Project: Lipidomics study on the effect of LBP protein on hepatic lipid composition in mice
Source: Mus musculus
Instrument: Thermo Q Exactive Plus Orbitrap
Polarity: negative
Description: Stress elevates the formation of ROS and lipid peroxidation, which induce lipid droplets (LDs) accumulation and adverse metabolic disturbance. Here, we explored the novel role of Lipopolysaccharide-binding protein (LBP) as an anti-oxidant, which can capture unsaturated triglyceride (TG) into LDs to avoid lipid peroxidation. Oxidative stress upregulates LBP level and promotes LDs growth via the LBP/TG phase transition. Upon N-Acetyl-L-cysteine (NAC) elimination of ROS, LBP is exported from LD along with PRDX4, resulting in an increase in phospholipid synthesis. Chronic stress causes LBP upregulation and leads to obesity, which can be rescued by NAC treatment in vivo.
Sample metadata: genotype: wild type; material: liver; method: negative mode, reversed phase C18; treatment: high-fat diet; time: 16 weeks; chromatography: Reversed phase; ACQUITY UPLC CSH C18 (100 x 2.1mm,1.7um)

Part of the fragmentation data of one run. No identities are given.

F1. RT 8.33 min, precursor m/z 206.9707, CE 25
118.9913	16
121.0278	3
162.9810	100
164.8934	2
206.9710	44

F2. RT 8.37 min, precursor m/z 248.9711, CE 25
112.9838	73
136.9078	1
180.9103	14
180.9713	2
248.9713	100

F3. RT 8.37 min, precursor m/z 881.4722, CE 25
110.9353	9
112.9839	9
255.2314	30
279.2307	62
745.4987	100

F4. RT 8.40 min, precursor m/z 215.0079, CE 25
214.9593	1
214.9691	1
215.0079	100
215.0468	1
215.0573	1
215.0697	1
215.1263	1

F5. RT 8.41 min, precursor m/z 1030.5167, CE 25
106.8676	2
110.9342	3
112.9838	100
126.9029	3
144.8941	3
180.9708	14
215.9796	3
248.9579	7
268.8519	3
353.1982	3

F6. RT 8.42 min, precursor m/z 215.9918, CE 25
144.0071	2
215.9917	100

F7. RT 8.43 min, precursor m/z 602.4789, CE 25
150.6169	1
319.7700	1
573.0827	1
602.4789	100

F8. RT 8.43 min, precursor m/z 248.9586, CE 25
112.9838	100
136.9081	3
180.9106	22
180.9710	2

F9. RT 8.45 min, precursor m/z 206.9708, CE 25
118.9912	16
121.0281	3
161.0441	3
162.9810	100
164.8937	3
206.9709	46

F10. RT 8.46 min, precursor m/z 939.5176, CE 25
241.0100	14
269.2460	13
303.2304	21
323.7076	4
366.8731	4
405.2398	11
502.0529	4
567.2869	9
871.5296	100

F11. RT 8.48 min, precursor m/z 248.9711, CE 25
112.9838	77
136.9081	2
180.9108	15
248.9714	100

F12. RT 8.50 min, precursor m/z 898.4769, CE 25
84.8999	4
91.0820	3
112.9838	8
145.0249	3
279.2312	34
303.2307	100
476.2739	9
626.6737	4
688.2732	4
762.5030	58
792.2170	4
830.4907	13

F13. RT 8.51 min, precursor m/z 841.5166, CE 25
281.2108	3
281.2465	100
773.5315	42

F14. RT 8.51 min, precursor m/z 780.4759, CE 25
116.8567	7
253.2140	28
279.2311	100
483.7796	8
712.4911	39
775.2115	8

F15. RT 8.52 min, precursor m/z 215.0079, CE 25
214.9582	1
215.0078	100
215.0557	1

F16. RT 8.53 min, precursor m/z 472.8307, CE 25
87.6481	65
146.9368	80
166.6364	61
190.9260	100
226.0034	76
229.3750	78
372.5393	69

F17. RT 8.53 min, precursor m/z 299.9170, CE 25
187.9399	100
231.9297	46
244.8704	10

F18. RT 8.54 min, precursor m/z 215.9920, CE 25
125.8715	2
144.0072	2
157.8607	1
215.9917	100

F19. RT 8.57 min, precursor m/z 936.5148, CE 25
112.9838	100
129.9666	2
180.9714	5
277.2146	2

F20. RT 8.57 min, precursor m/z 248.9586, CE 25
112.9838	100
136.9086	3
180.9103	19

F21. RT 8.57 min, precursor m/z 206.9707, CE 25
118.9913	17
121.0276	3
161.0438	3
162.9810	100
164.8939	3
206.9708	51

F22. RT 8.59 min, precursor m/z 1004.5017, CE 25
112.9838	100
169.9095	3
180.8962	3
180.9717	9
248.9581	6
265.9856	3
287.7815	3
397.3456	3
400.8045	3
526.5417	3
907.6484	3

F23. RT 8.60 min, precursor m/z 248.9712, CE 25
112.9838	51
136.9076	1
180.9106	10
248.9713	100

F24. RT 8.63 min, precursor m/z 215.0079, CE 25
214.9587	1
215.0078	100
215.1266	1

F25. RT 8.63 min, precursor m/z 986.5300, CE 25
112.9838	100
180.9709	7

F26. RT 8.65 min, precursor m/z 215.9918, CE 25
144.0074	2
215.9916	100

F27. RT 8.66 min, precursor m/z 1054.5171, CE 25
112.9838	100
180.8985	3
180.9713	9
203.8775	3
207.1445	2
248.8983	4
248.9588	7
472.0713	3
567.9625	3
767.4559	3
1010.6694	3

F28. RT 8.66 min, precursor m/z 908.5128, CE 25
102.9551	100
110.9332	6
157.9059	6
192.0971	6
197.9525	6
238.9936	5
786.0309	7

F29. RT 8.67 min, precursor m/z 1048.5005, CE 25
118.9642	4
146.9593	11
169.0572	3
174.9542	100
236.0272	3
242.9410	12
249.8263	3
545.7376	3
557.4860	3
687.2328	3

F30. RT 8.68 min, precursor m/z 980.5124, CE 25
118.9646	5
146.9592	39
174.9542	100
189.0056	2
